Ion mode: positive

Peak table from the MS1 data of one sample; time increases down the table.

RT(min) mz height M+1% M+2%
3.08 505.766 1.2e4 - -
3.08 481.569 5.4e3 - -
3.09 491.256 2.2e4 82 -
3.09 556.989 1.5e4 87 -
3.09 627.664 5.7e3 74 -
3.09 503.907 5.1e3 89 -
3.09 427.482 3.9e3 50 -
3.09 427.731 3.7e3 - -
3.09 652.410 1.0e4 26 -
3.09 279.092 8.0e3 - -
3.09 736.376 7.7e3 85 -
3.09 657.362 4.8e3 39 -
3.09 326.066 4.0e3 - -
3.10 539.299 1.6e4 63 -
3.10 590.820 8.5e3 65 -
3.10 273.955 5.1e3 - -
3.10 808.434 4.3e3 78 -
3.11 243.206 1.6e4 15 -
3.11 497.212 1.5e4 73 -
3.11 745.317 3.7e3 83 -
3.12 506.520 1.4e4 34 -
3.12 326.826 1.6e4 58 -
3.12 506.516 1.4e4 34 -
3.12 506.268 1.3e4 74 -
3.12 489.734 1.3e4 58 -
3.12 680.358 8.5e3 36 -
3.12 675.020 7.4e3 62 -
3.12 422.552 6.7e3 71 -
3.12 940.511 6.3e3 52 -
3.12 672.971 5.7e3 - -
3.12 481.749 4.0e3 63 -
3.12 673.168 3.9e3 - -
3.13 367.108 2.1e4 17 -
3.13 150.037 4.8e3 - -
3.13 361.708 4.1e3 56 -
3.14 139.988 5.7e3 - -
3.14 218.977 4.3e3 - -
3.14 359.143 2.5e4 - -
3.14 273.166 1.7e4 - -
3.14 696.436 4.5e3 - -
3.14 377.254 4.1e3 43 -
3.15 272.936 7.9e3 - -
3.15 279.096 7.3e3 - -
3.15 291.112 5.4e3 - -
3.15 724.345 5.2e3 41 -
3.15 260.185 5.4e3 - -
3.16 217.107 8.9e3 - -
3.16 173.081 4.2e3 - -
3.16 460.253 3.7e3 - -
3.17 182.435 1.4e4 - -
3.17 204.105 1.3e4 11 -
3.18 241.105 7.0e3 - -
3.19 120.080 4.3e3 - -
3.19 192.103 4.1e3 - -
3.20 485.778 6.0e3 58 -
3.20 520.789 4.0e3 - -
3.20 486.024 5.1e3 32 -
3.20 574.062 3.8e3 89 -
3.21 430.242 2.9e4 21 -
3.21 503.790 5.7e3 33 -
3.21 503.537 5.5e3 63 -
3.21 188.069 4.9e3 - -
3.22 271.114 5.1e3 - -
3.24 177.954 5.7e3 - -
3.24 236.999 5.4e3 - -
3.24 633.339 4.9e3 - -
3.24 633.537 4.6e3 - -
3.24 791.420 4.2e3 - -
3.24 860.462 4.9e3 88 -
3.24 375.135 4.6e3 - -
3.25 645.593 1.3e4 - -
3.25 645.341 8.0e3 111 -
3.25 646.102 4.4e3 - -
3.25 626.836 4.2e3 - -
3.25 860.116 3.9e3 83 -
3.25 545.555 6.2e3 - -
3.25 174.127 5.1e3 - -
3.25 545.309 4.2e3 76 -
3.26 232.169 6.9e3 - -
3.26 641.325 3.6e3 - -
3.26 259.199 2.6e4 13 -
3.26 203.063 1.3e4 14 -
3.26 622.346 7.7e3 73 -
3.27 567.295 1.1e4 66 -
3.27 666.345 6.9e3 36 -
3.27 273.955 4.7e3 - -
3.28 666.855 4.1e3 - -
3.28 553.533 5.3e3 65 -
3.28 149.044 4.4e3 - -
3.29 218.151 6.1e3 - -
3.29 256.168 5.9e3 - -
3.29 641.811 5.5e3 77 -
3.29 631.341 4.3e3 44 -
3.29 440.857 3.8e3 - -
3.30 299.109 2.3e4 13 -
3.30 315.077 5.1e3 - -
3.30 218.974 4.0e3 - -
3.31 272.933 8.2e3 - -
3.31 279.092 8.1e3 - -
3.31 406.652 8.1e3 37 -
3.32 909.942 8.5e3 - -
3.32 909.829 6.7e3 88 -
3.32 910.051 6.7e3 - -
3.32 910.390 3.7e3 - -
3.32 819.048 1.1e4 - -
3.32 285.131 4.9e3 - -
3.33 705.146 2.7e4 - -
3.33 185.114 2.3e4 - -
3.33 705.311 2.2e4 - -
3.33 591.644 8.7e3 104 -
3.33 752.398 4.8e3 - -
3.33 247.086 4.5e3 - -
3.33 705.640 4.2e3 - -
3.33 939.625 5.4e3 - -
3.33 237.002 4.5e3 - -
3.34 611.978 1.7e4 102 -
3.34 858.819 3.7e3 - -
3.34 744.681 8.7e3 - -
3.34 858.407 7.2e3 - -
3.34 858.616 6.5e3 - -
3.34 858.207 5.8e3 - -
3.34 910.058 5.5e3 - -
3.34 715.344 5.5e3 98 -
3.34 766.781 4.3e3 - -
3.35 240.150 2.3e4 15 -
3.35 715.514 6.0e3 65 -
3.35 849.963 3.8e3 - -
3.36 846.069 2.1e4 - -
3.36 939.850 1.2e4 103 -
3.36 939.739 8.8e3 160 -
3.36 279.092 8.6e3 - -
3.36 940.298 7.6e3 - -
3.36 738.136 5.6e3 49 -
3.36 939.958 1.3e4 - -
3.36 846.270 1.3e4 - -
3.36 218.977 4.0e3 - -
3.37 481.441 5.6e3 - -
3.37 594.546 5.2e3 42 -
3.37 594.798 4.4e3 - -
3.37 594.297 4.4e3 76 -
3.37 521.300 4.4e3 83 -
3.37 942.395 2.1e4 83 -
3.37 641.247 1.3e4 86 -
3.37 610.541 6.0e3 - -
3.37 481.197 5.7e3 - -
3.37 628.601 4.7e3 106 -
3.37 298.045 4.2e3 - -
3.37 481.690 4.1e3 - -
3.38 508.954 5.5e3 - -
3.38 257.979 4.8e3 - -
3.38 508.786 3.7e3 114 -
3.38 610.340 3.7e3 - -
3.38 998.688 7.6e3 - -
3.38 341.131 4.5e3 - -
3.39 236.999 5.3e3 - -
3.39 726.915 4.5e3 - -
3.39 830.457 1.2e4 - -
3.39 922.506 1.0e4 - -
3.39 922.619 1.0e4 - -
3.39 830.658 8.1e3 - -
3.39 922.842 6.0e3 - -
3.39 692.301 5.4e3 - -
3.40 180.102 1.1e4 - -
3.40 425.188 9.8e3 - -
3.40 922.730 7.4e3 - -
3.40 922.949 4.1e3 - -
3.41 755.240 6.6e3 - -
3.41 268.087 3.9e3 - -
3.42 409.118 3.9e3 - -
3.43 237.002 5.4e3 - -
3.43 542.716 3.9e3 - -
3.43 203.063 1.6e4 15 -
3.43 805.392 3.7e3 - -
3.44 324.173 3.8e3 - -
3.44 401.152 1.7e4 24 -
3.47 272.933 7.9e3 - -
3.47 769.439 8.4e3 51 -
3.47 573.278 6.7e3 69 -
3.47 769.183 5.7e3 135 -
3.47 395.170 4.8e3 57 -
3.47 563.119 4.4e3 - -
3.48 592.254 4.5e3 - -
3.48 304.247 1.0e4 17 -
3.48 229.142 6.2e3 - -
3.48 720.791 3.9e3 66 -
3.50 331.208 9.4e3 18 -
3.50 218.977 4.0e3 - -
3.51 98.983 5.0e3 - -
3.52 316.054 1.6e4 - -
3.52 280.096 8.3e3 - -
3.52 100.111 5.7e3 - -
3.52 192.939 5.0e3 - -
3.52 77.039 4.9e3 - -
3.52 126.990 5.2e3 - -
3.52 273.955 4.6e3 - -
3.52 90.526 4.5e3 - -
3.53 255.945 1.6e4 - -
3.53 129.978 4.3e3 - -
3.53 218.974 3.8e3 - -
3.54 272.936 8.5e3 - -
